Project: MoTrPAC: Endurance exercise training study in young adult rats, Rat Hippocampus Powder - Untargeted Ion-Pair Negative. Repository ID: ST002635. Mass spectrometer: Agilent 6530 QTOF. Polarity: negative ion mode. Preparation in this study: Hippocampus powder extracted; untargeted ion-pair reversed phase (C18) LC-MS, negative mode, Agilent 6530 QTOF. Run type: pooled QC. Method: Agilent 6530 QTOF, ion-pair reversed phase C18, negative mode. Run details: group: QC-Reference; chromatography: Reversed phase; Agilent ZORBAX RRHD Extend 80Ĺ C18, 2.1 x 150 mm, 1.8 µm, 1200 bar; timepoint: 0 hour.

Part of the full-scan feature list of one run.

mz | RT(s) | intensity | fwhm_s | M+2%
182.825 | 412 | 1.1e3 | 5 | -
629.112 | 412 | 8.5e2 | 6 | -
178.845 | 413 | 2.0e3 | 6 | -
80.918 | 413 | 1.6e3 | 10 | -
166.018 | 413 | 1.3e3 | 9 | -
306.076 | 413 | 9.8e2 | 5 | -
78.919 | 413 | 9.0e2 | 10 | -
588.978 | 413 | 8.3e2 | 24 | -
509.017 | 413 | 7.2e2 | 7 | -
750.985 | 413 | 6.8e2 | 9 | -
486.045 | 413 | 6.1e2 | 9 | -
467.026 | 414 | 1.4e3 | 18 | -
165.895 | 414 | 9.4e2 | 8 | -
530.069 | 414 | 9.2e2 | 6 | -
606.980 | 414 | 8.4e2 | 21 | -
385.019 | 414 | 6.9e2 | 17 | -
349.050 | 414 | 5.8e2 | 6 | -
631.027 | 415 | 1.2e3 | 12 | -
546.999 | 415 | 9.6e2 | 5 | -
506.985 | 415 | 8.0e2 | 11 | -
526.171 | 416 | 1.9e3 | 10 | -
543.009 | 416 | 1.3e3 | 19 | -
464.990 | 416 | 1.3e3 | 12 | -
163.896 | 416 | 1.1e3 | 11 | -
598.963 | 416 | 9.7e2 | 6 | -
508.026 | 416 | 8.4e2 | 6 | -
675.052 | 416 | 8.2e2 | 6 | -
549.026 | 417 | 1.8e3 | 20 | -
562.988 | 417 | 1.3e3 | 7 | -
382.986 | 417 | 9.0e2 | 7 | -
564.984 | 417 | 6.7e2 | 9 | -
566.971 | 418 | 7.7e2 | 10 | -
582.974 | 418 | 7.2e2 | 8 | -
673.015 | 418 | 7.1e2 | 23 | -
467.021 | 419 | 1.5e3 | 9 | -
513.055 | 419 | 6.6e2 | 7 | -
674.941 | 420 | 9.2e2 | 9 | -
648.980 | 420 | 5.8e2 | 11 | -
368.150 | 421 | 9.2e2 | 7 | -
588.006 | 421 | 7.2e2 | 11 | -
